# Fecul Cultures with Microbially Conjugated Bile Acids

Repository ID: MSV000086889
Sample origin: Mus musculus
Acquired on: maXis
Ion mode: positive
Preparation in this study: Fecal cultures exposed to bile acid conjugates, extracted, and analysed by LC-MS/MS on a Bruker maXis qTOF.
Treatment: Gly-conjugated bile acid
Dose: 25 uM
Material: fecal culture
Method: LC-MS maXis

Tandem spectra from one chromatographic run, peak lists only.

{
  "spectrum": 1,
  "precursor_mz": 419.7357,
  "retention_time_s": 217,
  "productMz": [215.1365, 169.1315, 197.1237, 240.0962, 155.0822, 367.2283, 241.0827, 230.1104, 272.1547, 195.0748, 258.1042, 216.1452, 213.1236, 127.0863, 212.0998, 338.1389, 129.0613, 129.1066, 231.1160, 213.0839, 201.1180, 310.2051, 320.1245, 225.1297, 378.1291, 356.1546, 357.2162, 254.1438],
  "I": [100, 58, 56, 31, 30, 28, 27, 26, 26, 22, 22, 18, 16, 16, 15, 15, 14, 13, 12, 11, 11, 11, 11, 10, 9, 9, 9, 9]
}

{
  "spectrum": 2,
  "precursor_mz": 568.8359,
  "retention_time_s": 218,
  "productMz": [230.1110, 468.2404, 231.1139, 213.0858, 213.1169, 226.1131, 217.1272, 329.1782, 136.0700, 155.0828, 469.2529, 229.1484, 133.0573, 203.0815, 339.2052, 129.0985, 200.1071, 157.1257, 310.2041],
  "I": [100, 15, 13, 11, 5, 5, 5, 5, 5, 5, 4, 4, 4, 3, 3, 3, 3, 3, 3]
}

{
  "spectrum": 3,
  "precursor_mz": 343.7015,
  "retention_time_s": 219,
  "productMz": [214.1273, 229.1537, 169.1076, 311.1808, 197.1011, 157.1047, 217.1310, 155.0840, 112.0818, 186.1341, 310.1998, 267.1741, 120.0761, 249.1344, 158.1104, 312.1796, 170.1087, 191.1400, 180.0882, 137.0686, 169.0840, 183.0672, 198.1113, 105.0319, 177.0884, 253.1379, 130.0897, 278.1617],
  "I": [100, 41, 37, 22, 21, 20, 18, 16, 15, 13, 13, 10, 9, 7, 7, 7, 7, 7, 6, 6, 6, 6, 6, 6, 6, 6, 6, 6]
}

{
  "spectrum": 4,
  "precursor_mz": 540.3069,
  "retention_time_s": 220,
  "productMz": [215.1370, 200.1372, 183.1116, 228.1315, 308.1938, 216.1390, 316.1845, 263.1361, 409.2385, 86.0930, 201.1372, 155.1138, 211.1425, 195.1125, 141.1001, 229.1548, 202.1222, 187.1083, 537.2924, 120.0781, 173.1254, 230.1516, 427.2469, 244.1237, 341.2222, 509.3065, 118.0842, 391.2323],
  "I": [100, 97, 26, 23, 19, 12, 12, 9, 9, 8, 7, 7, 6, 6, 6, 6, 6, 6, 6, 6, 6, 5, 5, 5, 5, 5, 5, 5]
}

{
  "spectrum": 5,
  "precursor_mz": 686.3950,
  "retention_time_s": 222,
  "productMz": [686.3973, 217.1147, 120.0789, 213.1578, 229.1554, 197.0991, 86.0923, 129.0989, 226.1140, 143.1161, 185.1603, 183.1497, 110.0655, 244.1277, 243.1314, 211.1450, 235.1018, 331.2034, 356.2072, 234.1359, 155.0773, 116.0702, 197.1273, 215.1449, 269.1121, 228.0990, 608.2840, 533.2830],
  "I": [100, 43, 29, 24, 23, 20, 17, 16, 15, 14, 14, 13, 12, 12, 11, 11, 10, 10, 10, 10, 10, 9, 9, 9, 9, 9, 9, 8]
}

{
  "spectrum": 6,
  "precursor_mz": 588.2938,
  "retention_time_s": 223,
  "productMz": [263.1369, 283.1439, 279.1347, 311.1374, 136.0759, 215.1362, 244.1234, 326.1640, 264.1407, 166.0837, 213.1218, 217.1293, 261.1193, 378.1957, 116.0689, 226.1586, 169.1294, 137.0784, 229.1503, 117.0767, 312.1531, 452.2256, 110.0693, 245.1290, 228.1321, 231.1153, 203.1091, 474.2037],
  "I": [100, 31, 26, 23, 19, 16, 13, 13, 11, 10, 10, 9, 9, 9, 9, 8, 8, 8, 7, 7, 7, 6, 6, 6, 6, 6, 6, 6]
}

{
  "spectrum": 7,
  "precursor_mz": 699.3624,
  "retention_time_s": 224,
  "productMz": [415.2171, 284.1233, 416.2222, 244.1247, 155.0785, 285.1282, 256.1297, 318.1652, 243.1276, 397.2075, 358.2314, 230.1163, 231.0922, 657.3223, 228.1362, 699.3620, 129.1013, 302.1341, 417.2271, 531.2565, 530.2911, 173.1277, 72.0796, 214.1522, 528.2781, 213.0793, 339.1685, 157.1376],
  "I": [100, 28, 27, 17, 8, 8, 7, 7, 6, 6, 6, 6, 6, 5, 5, 5, 5, 5, 4, 4, 4, 4, 4, 4, 4, 4, 4, 3]
}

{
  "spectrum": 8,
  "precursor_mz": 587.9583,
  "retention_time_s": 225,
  "productMz": [263.1372, 264.1414, 166.0844, 169.1324, 326.1694, 215.1357, 110.0705, 283.1444, 136.0750, 209.0889, 284.1426, 378.1987, 279.1382, 311.1417, 392.1728, 155.0906, 245.0901, 261.1272, 129.0995, 312.1409, 244.1355, 266.1582],
  "I": [100, 21, 11, 11, 10, 8, 6, 6, 6, 5, 5, 5, 5, 5, 4, 4, 4, 4, 4, 4, 3, 3]
}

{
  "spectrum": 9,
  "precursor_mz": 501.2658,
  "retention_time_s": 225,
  "productMz": [215.1387, 136.0735, 155.0798, 169.1305, 272.1595, 197.1279, 292.1280, 243.1308, 421.1782, 284.1216, 326.1671, 258.1091, 127.0852, 186.1228, 293.1283, 217.1409, 173.1251, 231.0946, 228.1321, 86.0962, 185.0891, 258.0793, 129.1011, 120.0777, 226.1516, 241.0851, 229.1508, 181.0914],
  "I": [100, 53, 48, 45, 32, 25, 23, 20, 18, 16, 16, 14, 14, 13, 13, 12, 12, 12, 12, 11, 11, 11, 11, 10, 10, 10, 10, 9]
}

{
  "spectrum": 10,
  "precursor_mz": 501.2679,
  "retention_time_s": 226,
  "productMz": [215.1378, 272.1595, 136.0738, 155.0810, 197.1259, 169.1336, 292.1276, 421.1713, 127.0844, 181.0947, 258.1074, 230.1124, 201.1231, 129.1013, 310.2119, 216.1421, 275.1004, 198.1280, 326.1685, 367.2350, 268.1656, 226.1537, 120.0786, 280.1658, 221.0903, 209.0940, 227.0989, 241.0728],
  "I": [100, 39, 32, 28, 24, 23, 17, 14, 14, 12, 10, 9, 8, 8, 7, 7, 7, 7, 7, 6, 6, 6, 6, 5, 5, 5, 5, 5]
}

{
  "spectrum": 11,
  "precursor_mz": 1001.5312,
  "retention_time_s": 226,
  "productMz": [1001.5351, 581.3661, 730.3820, 787.3999, 582.3632, 617.2850, 731.3825, 415.2240, 310.2099, 710.4042, 585.2855, 275.1006, 527.2737, 292.1255, 421.1786, 272.1572, 711.4135, 600.2845, 856.8387, 583.3894, 990.5805, 386.2466, 385.2445, 998.0132, 215.1458, 416.2122, 587.2731, 710.4464],
  "I": [100, 46, 43, 29, 26, 25, 24, 17, 16, 14, 13, 13, 13, 13, 11, 10, 10, 10, 9, 9, 9, 9, 8, 7, 7, 7, 7, 7]
}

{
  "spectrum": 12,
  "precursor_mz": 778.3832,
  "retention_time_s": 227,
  "productMz": [244.1276, 244.0892, 357.1779, 391.1931, 471.2111, 245.1182, 213.1631, 245.0907, 355.1633, 599.2781, 129.1068, 582.2491, 528.2396, 86.0976, 229.1501, 187.1022, 560.2634, 473.2450, 356.2285, 472.2340, 521.1495, 558.2841, 264.1495, 120.0602, 533.2271, 203.1024, 277.0307, 456.2871],
  "I": [100, 30, 23, 17, 11, 10, 10, 9, 9, 8, 7, 7, 7, 7, 7, 6, 6, 6, 6, 6, 6, 6, 6, 6, 6, 6, 6, 6]
}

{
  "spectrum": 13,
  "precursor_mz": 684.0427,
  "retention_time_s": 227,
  "productMz": [217.1151, 218.1188, 327.2059, 244.1234, 116.0699, 213.1535, 129.1028, 185.1605, 300.1402, 213.1226, 318.1499, 528.3016, 199.1068, 243.1609, 215.1353, 294.1777, 243.0802, 369.2482, 207.1136, 583.3483, 169.1628, 328.1955, 256.1385, 512.2471, 131.0744, 229.1480, 602.3101, 231.1116],
  "I": [100, 17, 12, 11, 9, 9, 9, 7, 7, 7, 7, 6, 5, 5, 5, 5, 5, 5, 5, 4, 4, 4, 4, 4, 4, 4, 4, 4]
}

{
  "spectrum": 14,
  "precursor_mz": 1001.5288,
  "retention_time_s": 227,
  "productMz": [1001.5366, 581.3671, 730.3767, 787.4009, 582.3740, 617.2889, 731.3822, 292.1290, 367.2358, 310.2128, 618.2861, 415.2163, 789.4134, 215.1353, 567.3091, 788.4084, 711.4235, 710.3889, 293.1337, 999.7357, 272.1599, 421.1645, 230.1175, 519.2280, 441.2751, 702.3654, 327.1757, 732.3994],
  "I": [100, 79, 49, 38, 19, 18, 16, 15, 14, 13, 12, 12, 10, 10, 10, 9, 9, 9, 8, 8, 7, 7, 7, 7, 6, 6, 6, 6]
}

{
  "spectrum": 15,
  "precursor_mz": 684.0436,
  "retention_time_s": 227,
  "productMz": [217.1163, 327.2003, 213.1582, 185.1621, 218.1200, 318.1632, 199.1071, 528.3114, 319.1719, 684.0529, 86.0964, 312.1853, 263.1377, 211.1402],
  "I": [100, 12, 11, 8, 8, 7, 6, 6, 5, 5, 4, 4, 4, 3]
}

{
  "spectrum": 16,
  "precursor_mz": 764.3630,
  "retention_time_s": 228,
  "productMz": [415.2321, 211.1432, 183.1470, 416.2348, 263.1351, 244.1253, 562.2751, 350.1368, 447.1842, 205.0954, 318.1764, 189.0858, 560.2611, 212.1463, 213.1541, 245.0786, 169.1320, 764.3683, 229.1498, 351.1411, 120.0470, 197.1206, 391.2269, 499.2579, 193.1037, 448.1935, 228.1374, 199.1038],
  "I": [100, 54, 32, 29, 20, 19, 18, 16, 16, 14, 13, 13, 13, 13, 12, 9, 9, 9, 8, 8, 8, 8, 8, 8, 8, 8, 7, 7]
}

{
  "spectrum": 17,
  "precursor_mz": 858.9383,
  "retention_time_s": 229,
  "productMz": [647.2525, 858.9371, 648.2474, 746.3234, 475.2253, 292.1667, 348.1419, 392.2334, 729.4252, 349.1344, 649.2458, 737.1126, 325.1740, 277.0920, 856.4337, 259.0859, 501.2026, 737.8882, 855.4216, 593.3016, 544.3126, 110.0698, 260.0852, 312.1837, 410.2956, 575.2642, 857.3752, 729.3729],
  "I": [100, 34, 29, 24, 14, 13, 12, 11, 10, 8, 8, 8, 7, 7, 7, 7, 7, 7, 7, 6, 6, 6, 6, 6, 6, 6, 6, 6]
}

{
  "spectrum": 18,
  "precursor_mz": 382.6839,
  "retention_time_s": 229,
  "productMz": [188.0687, 159.0885, 146.0606, 183.1464, 181.0943, 132.0785, 167.0778, 268.1269, 197.0891, 120.0468, 120.0774, 330.1122, 350.1303, 130.0894, 175.1094, 206.1007, 332.1306, 197.1251, 245.1309, 144.0808, 263.1147, 170.0166, 189.0701, 205.0998, 220.1353, 203.1076, 150.0560, 356.1228],
  "I": [100, 20, 13, 11, 10, 9, 8, 7, 7, 7, 6, 6, 6, 6, 6, 5, 5, 5, 5, 5, 5, 5, 5, 5, 5, 5, 4, 4]
}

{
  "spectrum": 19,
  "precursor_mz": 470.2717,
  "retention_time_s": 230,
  "productMz": [229.1526, 410.2455, 183.1486, 127.0840, 155.0787, 467.2737, 230.1577, 120.0755, 245.1272, 439.2756, 231.0961, 136.0724, 217.1344, 411.2481, 86.0959, 356.2017, 450.2389, 141.1032, 404.7199, 231.1576, 336.2015, 328.2122, 342.7065, 132.0798, 427.2735, 269.1635, 162.0906, 390.7274],
  "I": [100, 16, 12, 11, 10, 8, 8, 8, 7, 6, 6, 5, 5, 5, 5, 5, 5, 4, 4, 4, 4, 4, 4, 3, 3, 3, 3, 3]
}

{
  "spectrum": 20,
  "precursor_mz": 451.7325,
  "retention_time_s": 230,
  "productMz": [229.1539, 120.0791, 350.1307, 212.1015, 332.1195, 184.1091, 207.1107, 435.2225, 235.1046, 309.1458, 167.0774, 201.1273, 162.0910, 245.1240, 230.1536, 231.1642, 447.1860, 187.1031, 195.0774, 215.1426, 121.0881, 316.1468, 183.1500, 230.1150, 440.2447, 287.0982, 351.1405, 417.2152],
  "I": [100, 83, 42, 27, 27, 21, 20, 19, 16, 15, 15, 14, 14, 13, 12, 12, 11, 11, 10, 10, 8, 7, 7, 7, 7, 7, 7, 7]
}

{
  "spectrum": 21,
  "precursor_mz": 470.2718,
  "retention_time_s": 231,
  "productMz": [229.1527, 230.1561, 155.0805, 183.1485, 127.0852, 410.2509, 120.0783, 467.2731, 254.1523, 342.1993, 368.2200],
  "I": [100, 12, 12, 10, 9, 8, 4, 4, 4, 4, 4]
}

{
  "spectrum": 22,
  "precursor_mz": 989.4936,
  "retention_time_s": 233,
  "productMz": [440.2480, 989.4941, 441.2522, 212.1007, 229.1509, 244.1283, 761.3459, 343.2087, 550.2597, 230.1519, 437.1624, 442.2609, 423.2351, 762.3486, 522.2531, 480.2703, 602.2653, 904.0575, 231.0959, 432.2336, 422.2385, 419.1615, 534.2159, 629.3192],
  "I": [100, 34, 25, 16, 16, 8, 7, 7, 7, 6, 5, 4, 4, 4, 4, 4, 4, 4, 4, 4, 3, 3, 3, 3]
}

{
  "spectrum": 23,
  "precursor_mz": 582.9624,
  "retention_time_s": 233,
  "productMz": [263.1371, 264.1418, 326.1629, 244.1260, 136.0743, 229.1492, 197.1266, 215.1463, 266.1581, 201.1230, 295.1538, 580.3009, 229.1189, 498.2371, 227.1014, 394.2148, 207.1060, 327.1327, 110.0719, 395.2076, 321.1597, 267.1724, 230.1180, 84.0802, 261.1176, 169.1273, 157.1326, 330.1989],
  "I": [100, 21, 17, 16, 15, 13, 13, 12, 10, 9, 8, 8, 8, 8, 8, 7, 7, 7, 7, 7, 7, 6, 6, 6, 6, 6, 6, 6]
}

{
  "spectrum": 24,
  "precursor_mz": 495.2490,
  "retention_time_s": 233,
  "productMz": [207.1102, 229.1522, 212.1008, 120.0789, 235.1039, 184.1032, 440.2504, 84.0822, 167.0778, 309.1458, 188.0705, 162.0917, 437.1597, 279.1637, 230.1569, 244.1284, 419.1520, 454.2532, 322.1367, 489.1573, 275.1780, 227.0969, 185.1041, 208.1115, 325.2068, 309.1064, 105.0580, 456.1868],
  "I": [100, 62, 27, 22, 18, 13, 13, 11, 11, 11, 10, 10, 10, 9, 8, 7, 7, 6, 6, 5, 5, 5, 5, 5, 5, 5, 4, 4]
}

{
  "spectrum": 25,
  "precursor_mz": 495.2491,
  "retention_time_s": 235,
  "productMz": [229.1524, 207.1122, 212.1046, 235.1073, 230.1528, 437.1649, 440.2478, 120.0795, 208.1137, 419.1589, 183.1486, 184.1062, 309.1437, 201.1225, 195.0785, 213.1053, 132.1014, 438.1619, 441.2458, 350.1389, 236.1113, 162.0882, 423.2211, 203.0625, 84.0813, 446.2058, 323.1399, 464.2153],
  "I": [100, 81, 28, 25, 17, 15, 14, 14, 10, 9, 9, 8, 8, 7, 6, 6, 6, 6, 6, 6, 5, 5, 5, 5, 5, 5, 5, 4]
}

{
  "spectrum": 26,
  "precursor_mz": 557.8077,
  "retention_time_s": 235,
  "productMz": [215.1355, 272.1578, 155.0776, 415.2168, 243.1277, 249.1554, 127.0845, 258.1081, 169.1283, 136.0728, 310.2071, 229.1490, 273.1605, 216.1394, 367.2305, 284.1199, 372.1729, 132.0990, 197.1232, 255.1337, 385.2458, 217.1332, 227.0940, 244.1289, 254.1419, 198.1242, 277.1466, 534.2511],
  "I": [100, 52, 34, 23, 18, 18, 18, 17, 14, 14, 13, 12, 12, 12, 11, 10, 9, 9, 8, 8, 8, 8, 8, 8, 8, 8, 7, 7]
}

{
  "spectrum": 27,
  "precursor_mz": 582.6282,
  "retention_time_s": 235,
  "productMz": [263.1378, 244.1272, 526.2441, 157.1308, 395.2061, 266.1586, 264.1405, 120.0782, 185.1622, 110.0690, 326.1716, 217.1300, 214.1489, 147.0734, 209.0901, 229.1495, 129.1001, 136.0721, 287.1669, 215.1329, 339.1886, 169.1357, 245.1052, 197.1283, 159.1106, 374.1722, 226.1493, 171.1117],
  "I": [100, 33, 15, 15, 15, 15, 14, 12, 12, 9, 8, 8, 8, 8, 7, 7, 7, 7, 7, 6, 6, 6, 6, 6, 6, 5, 5, 5]
}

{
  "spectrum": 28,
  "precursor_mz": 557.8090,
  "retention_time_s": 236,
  "productMz": [215.1366, 272.1567, 155.0802, 169.1322, 216.1407, 197.1284, 136.0724, 249.1576, 310.2107, 405.2124, 258.1035, 273.1566, 277.1513, 292.1301, 415.2148, 127.0835, 367.2272, 534.2498, 268.1626, 230.1106, 243.1322, 255.1301, 326.1641, 372.1765, 385.2463, 156.0847, 199.1067, 217.1328],
  "I": [100, 39, 30, 19, 16, 15, 14, 13, 12, 11, 10, 9, 8, 7, 7, 7, 6, 6, 6, 6, 5, 5, 5, 4, 4, 4, 4, 4]
}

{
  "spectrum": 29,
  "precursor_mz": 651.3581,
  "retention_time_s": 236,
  "productMz": [231.0955, 229.1529, 230.1115, 327.1274, 232.0987, 116.0672, 136.0774, 391.2348, 328.2168, 330.1630, 263.1401, 187.1036, 329.1781, 292.1606, 217.1097, 217.0831, 358.2025, 335.2194, 478.2166, 245.0794, 129.1033, 155.0976, 594.2596, 597.3279, 611.3567, 331.1784, 235.1227, 245.1415],
  "I": [100, 25, 15, 13, 8, 7, 7, 7, 6, 6, 6, 5, 5, 5, 5, 4, 4, 4, 4, 4, 4, 4, 4, 4, 3, 3, 3, 3]
}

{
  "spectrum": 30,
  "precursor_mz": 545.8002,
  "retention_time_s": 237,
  "productMz": [217.1317, 245.1278, 218.1371, 227.0997, 326.1702, 204.1346, 143.1154, 129.0986, 460.7516, 226.1181, 171.1137, 351.1985, 473.2365, 246.1328, 292.1675, 169.0938, 450.2662, 144.1168, 231.1713, 147.1120, 120.0737, 118.0796, 352.2000, 86.0933, 217.0854, 198.1194, 468.2427, 132.1053],
  "I": [100, 58, 50, 40, 34, 33, 33, 30, 27, 21, 20, 20, 20, 19, 18, 18, 18, 17, 16, 15, 14, 14, 13, 13, 10, 10, 9, 9]
}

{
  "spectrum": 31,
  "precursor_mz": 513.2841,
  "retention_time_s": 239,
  "productMz": [245.1137, 171.1482, 342.1793, 455.2668, 246.1138, 120.0814, 472.2946, 456.2742, 355.1554, 227.0978, 133.0833, 199.1439, 217.1290, 358.2100, 206.1202, 129.0648, 453.2140, 212.1367, 73.0276, 159.1140, 296.1934, 152.9878, 457.2716, 242.1477, 427.2755, 247.1203, 481.3549, 486.2638],
  "I": [100, 21, 16, 14, 10, 9, 8, 7, 7, 7, 5, 5, 5, 5, 5, 5, 5, 5, 4, 4, 4, 4, 4, 4, 4, 4, 4, 4]
}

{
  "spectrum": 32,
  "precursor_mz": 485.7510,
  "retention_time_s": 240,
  "productMz": [185.1626, 213.1572, 284.1365, 229.1158, 399.1622, 130.0642, 327.2031, 256.1433, 159.0903, 118.0829, 183.1110, 416.1943, 257.1385, 86.0939, 228.1338, 272.1786, 244.0898, 398.1749, 125.0702, 344.1431, 246.1399, 133.0600, 285.0863, 212.0998, 479.1443, 400.1684, 410.1519, 211.1100],
  "I": [100, 72, 49, 44, 39, 33, 32, 31, 29, 24, 20, 18, 17, 16, 13, 13, 12, 12, 11, 11, 11, 10, 10, 10, 9, 9, 9, 9]
}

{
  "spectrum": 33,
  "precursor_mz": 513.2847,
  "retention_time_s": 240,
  "productMz": [245.1127, 455.2681, 171.1459, 199.1448, 342.1815, 246.1112, 217.1294, 472.2890, 201.1205, 227.1065, 120.0764, 84.0453, 358.2184, 427.2708, 355.1641, 414.2177, 229.1505, 167.1175, 247.1176, 126.0510, 209.0915, 148.0585, 173.1261, 428.2767],
  "I": [100, 21, 20, 16, 12, 11, 8, 8, 7, 6, 6, 6, 6, 5, 5, 5, 5, 5, 4, 4, 4, 3, 3, 3]
}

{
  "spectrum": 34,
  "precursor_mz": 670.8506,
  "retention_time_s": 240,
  "productMz": [358.1950, 201.1235, 300.1886, 227.0996, 359.1964, 634.3354, 301.1862, 263.1359, 243.1313, 283.1436, 463.2607, 668.3353, 234.1024, 217.1326, 374.1670, 230.1090, 245.1240, 173.1243, 136.0721, 521.2769, 669.3215, 661.8358, 656.2628, 445.2507, 200.1040, 359.1580, 229.1566, 435.2529],
  "I": [100, 56, 51, 22, 21, 20, 12, 11, 10, 8, 8, 7, 7, 6, 6, 6, 6, 6, 5, 5, 5, 5, 5, 5, 5, 5, 5, 5]
}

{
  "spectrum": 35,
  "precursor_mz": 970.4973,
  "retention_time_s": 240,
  "productMz": [970.5017, 644.3036, 645.3119, 853.4139, 758.3508, 327.2000, 399.1688, 400.1642, 725.3625, 759.3373, 284.1381, 953.4481, 854.4147, 953.4954, 328.1977, 424.2417, 610.3340, 582.3571, 646.3177, 234.1068, 197.1262, 256.1464, 309.2086, 286.0850, 527.2150, 952.4657, 382.1721, 370.1952],
  "I": [100, 96, 58, 27, 20, 16, 16, 15, 13, 13, 12, 11, 11, 11, 10, 9, 9, 9, 8, 8, 7, 7, 7, 7, 7, 7, 7, 6]
}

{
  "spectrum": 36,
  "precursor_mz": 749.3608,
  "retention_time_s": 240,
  "productMz": [263.1376, 277.0833, 196.0588, 264.1406, 213.1201, 259.0715, 392.1782, 278.0900, 217.1352, 521.2313, 167.0787, 588.2903, 209.0913, 230.1086, 260.0665, 633.3464, 503.1984, 213.0871],
  "I": [100, 26, 16, 14, 12, 11, 7, 7, 5, 5, 5, 4, 4, 4, 4, 4, 3, 3]
}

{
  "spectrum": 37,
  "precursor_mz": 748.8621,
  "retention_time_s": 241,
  "productMz": [263.1352, 277.0809, 196.0566, 264.1353, 259.0700, 392.1787, 213.1199, 166.0809, 213.0867, 521.2040, 245.1258, 714.3843, 588.2834, 217.1280, 120.0788],
  "I": [100, 33, 17, 12, 11, 9, 9, 7, 6, 5, 4, 4, 3, 3, 3]
}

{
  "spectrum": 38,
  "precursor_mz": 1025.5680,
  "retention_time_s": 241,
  "productMz": [1025.5602, 827.4279, 781.4653, 782.4609, 828.4358, 583.3207, 373.1682, 829.4391, 994.4696, 653.3948, 584.3165, 540.3160, 356.1485, 455.2586, 358.1347, 783.4700, 914.7402, 199.1435, 225.1249, 342.1707, 874.4024, 674.3641, 954.7331, 939.9089, 374.1696, 451.2123, 1022.3973, 213.1538],
  "I": [100, 90, 42, 26, 26, 21, 19, 12, 8, 7, 7, 7, 7, 7, 7, 7, 7, 6, 6, 6, 6, 6, 6, 6, 5, 5, 5, 5]
}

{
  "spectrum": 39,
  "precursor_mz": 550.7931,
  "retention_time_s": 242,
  "productMz": [230.1127, 337.2198, 365.2174, 235.1438, 263.1349, 136.0732, 217.1331, 183.1494, 231.1064, 120.0780, 240.1655, 360.1899, 211.1420, 213.0907, 366.2163, 245.1327, 512.2830, 251.1515, 252.1301, 229.1520, 236.1439, 259.1366],
  "I": [100, 21, 17, 14, 9, 9, 6, 6, 6, 5, 5, 5, 5, 5, 4, 4, 4, 4, 3, 3, 3, 3]
}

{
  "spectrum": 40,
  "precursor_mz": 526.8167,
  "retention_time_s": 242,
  "productMz": [229.1533, 187.1053, 230.1561, 215.0992, 171.1473, 143.1149, 136.0727, 425.2055, 183.1451, 147.0445, 199.1466, 171.1099, 523.3242, 188.1086, 494.2297, 412.7495],
  "I": [100, 27, 11, 8, 7, 5, 5, 5, 4, 4, 4, 4, 3, 3, 3, 3]
}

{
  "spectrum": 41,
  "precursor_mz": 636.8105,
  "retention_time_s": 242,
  "productMz": [229.1521, 440.2481, 230.1584, 263.1358, 534.2280, 212.1009, 500.2212, 159.0739, 314.1518, 309.1420, 185.0850, 244.1323, 535.2125, 488.2138, 517.2108, 215.1397, 350.1360, 472.2219, 333.1631, 199.1425, 395.2181, 344.2022, 626.2901, 284.1211, 157.0970, 619.2970, 231.1035, 175.0732],
  "I": [100, 37, 23, 17, 16, 13, 8, 8, 7, 6, 6, 6, 6, 5, 5, 5, 5, 5, 4, 4, 4, 4, 4, 4, 4, 4, 4, 4]
}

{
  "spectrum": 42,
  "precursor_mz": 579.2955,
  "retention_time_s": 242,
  "productMz": [229.1528, 279.1319, 263.1382, 230.1592, 244.1252, 226.1524, 201.1210, 173.1239, 337.1032, 441.2327, 212.1035, 230.1135, 183.1503, 463.2319, 167.0717, 502.1883, 300.1773, 333.1596, 253.1231, 157.0980, 298.1771, 245.1142, 309.1389, 136.0706, 280.1447, 419.2029, 229.1139, 248.1536],
  "I": [100, 36, 26, 16, 13, 9, 8, 8, 8, 8, 8, 8, 7, 7, 7, 7, 7, 7, 6, 6, 6, 6, 5, 5, 5, 5, 5, 5]
}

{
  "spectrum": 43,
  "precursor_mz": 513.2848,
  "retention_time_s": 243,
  "productMz": [245.1118, 171.1471, 342.1791, 246.1132, 455.2633, 199.1420, 472.2897, 120.0779, 427.2661, 486.2723, 148.0596, 217.1302, 456.2613, 195.1129, 199.1057, 126.0528, 209.0899, 227.1003, 473.2970, 101.0711, 343.1823],
  "I": [100, 26, 16, 15, 14, 13, 8, 7, 7, 6, 5, 5, 4, 4, 4, 4, 4, 3, 3, 3, 3]
}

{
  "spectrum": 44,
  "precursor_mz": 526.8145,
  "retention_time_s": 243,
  "productMz": [229.1530, 187.1063, 230.1570, 171.1100, 215.1042, 86.0947, 494.2424, 376.2171, 441.7623, 136.0716],
  "I": [100, 15, 10, 6, 5, 4, 3, 3, 3, 3]
}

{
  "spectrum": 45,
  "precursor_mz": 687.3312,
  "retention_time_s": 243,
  "productMz": [229.1513, 440.2469, 230.1540, 212.0981, 288.1158, 213.1190, 441.2490, 217.0788, 534.2178, 343.1965, 601.2442, 647.3105, 263.1368, 309.1469],
  "I": [100, 28, 17, 17, 14, 12, 11, 8, 5, 5, 5, 4, 4, 3]
}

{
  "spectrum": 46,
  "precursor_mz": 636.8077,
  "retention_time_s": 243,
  "productMz": [229.1521, 440.2471, 230.1572, 212.1035, 159.0730, 185.0903, 441.2493, 187.0713, 516.2095, 343.1947, 371.1523, 314.1461, 309.1415, 605.2514, 500.2081, 235.1020, 167.0785, 535.2487],
  "I": [100, 20, 13, 11, 7, 6, 6, 4, 4, 4, 4, 4, 4, 3, 3, 3, 3, 3]
}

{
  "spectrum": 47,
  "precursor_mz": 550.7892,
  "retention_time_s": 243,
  "productMz": [230.1116, 231.1126, 365.2178, 337.2256, 213.0863, 235.1471, 263.1362, 245.1262, 155.0803, 136.0744, 132.0995, 464.2838, 133.0609, 261.1338, 173.1258, 191.0868, 433.2002, 284.1628, 199.1063, 377.1836, 183.1448, 258.1415, 514.2149, 338.2222, 166.0331, 232.1598, 199.1259, 246.1418],
  "I": [100, 18, 18, 14, 14, 11, 6, 6, 6, 6, 5, 5, 4, 4, 4, 4, 4, 4, 4, 4, 4, 3, 3, 3, 3, 3, 3, 3]
}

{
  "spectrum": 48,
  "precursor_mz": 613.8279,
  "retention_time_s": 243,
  "productMz": [201.1206, 300.1872, 520.2869, 173.1286, 235.1396, 428.2029, 366.2111, 301.1960, 202.1246, 226.1198, 435.2648, 302.1916, 263.1344, 233.1202, 521.2948, 365.2143, 227.0818, 244.1333, 157.0756, 419.2282, 156.0753, 463.2483, 136.0725, 409.1998, 179.0794, 167.0858, 229.1517, 337.1122],
  "I": [100, 94, 36, 28, 18, 16, 13, 13, 12, 11, 11, 9, 9, 8, 8, 8, 7, 7, 7, 7, 7, 7, 7, 6, 6, 6, 6, 6]
}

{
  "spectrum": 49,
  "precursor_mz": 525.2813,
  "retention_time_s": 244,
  "productMz": [229.1538, 187.1064, 230.1559, 441.7642, 215.1020, 183.1456],
  "I": [100, 17, 16, 5, 4, 3]
}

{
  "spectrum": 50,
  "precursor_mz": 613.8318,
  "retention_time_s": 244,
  "productMz": [201.1194, 300.1883, 173.1274, 520.2838, 229.1542, 521.2916, 301.1856, 245.1224, 463.2459, 120.0786, 183.1493, 263.1355, 235.1351, 365.2156, 217.1297, 428.2019, 337.2229, 424.2206, 329.1837, 255.1691, 181.0866, 202.1218, 136.0764, 561.2943, 230.1146, 244.1253, 367.2070, 218.1274],
  "I": [100, 70, 33, 30, 20, 17, 16, 13, 12, 12, 11, 11, 10, 10, 9, 8, 8, 8, 7, 7, 7, 7, 7, 6, 6, 5, 5, 5]
}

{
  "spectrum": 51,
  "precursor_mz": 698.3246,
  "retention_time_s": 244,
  "productMz": [229.1519, 217.0796, 440.2456, 230.1554, 288.1159, 279.1334, 230.1091, 212.1019, 619.2731, 698.3275, 647.3189, 146.0590, 617.9596, 365.1794, 463.2362, 679.3101, 143.1222, 355.2339, 298.1710, 328.1974, 397.2442, 167.0253, 423.2255, 554.7988, 696.3486, 473.2410, 177.0149, 695.3262],
  "I": [100, 27, 24, 19, 14, 10, 9, 8, 8, 8, 7, 7, 6, 6, 6, 6, 6, 6, 5, 5, 5, 5, 5, 5, 5, 5, 5, 5]
}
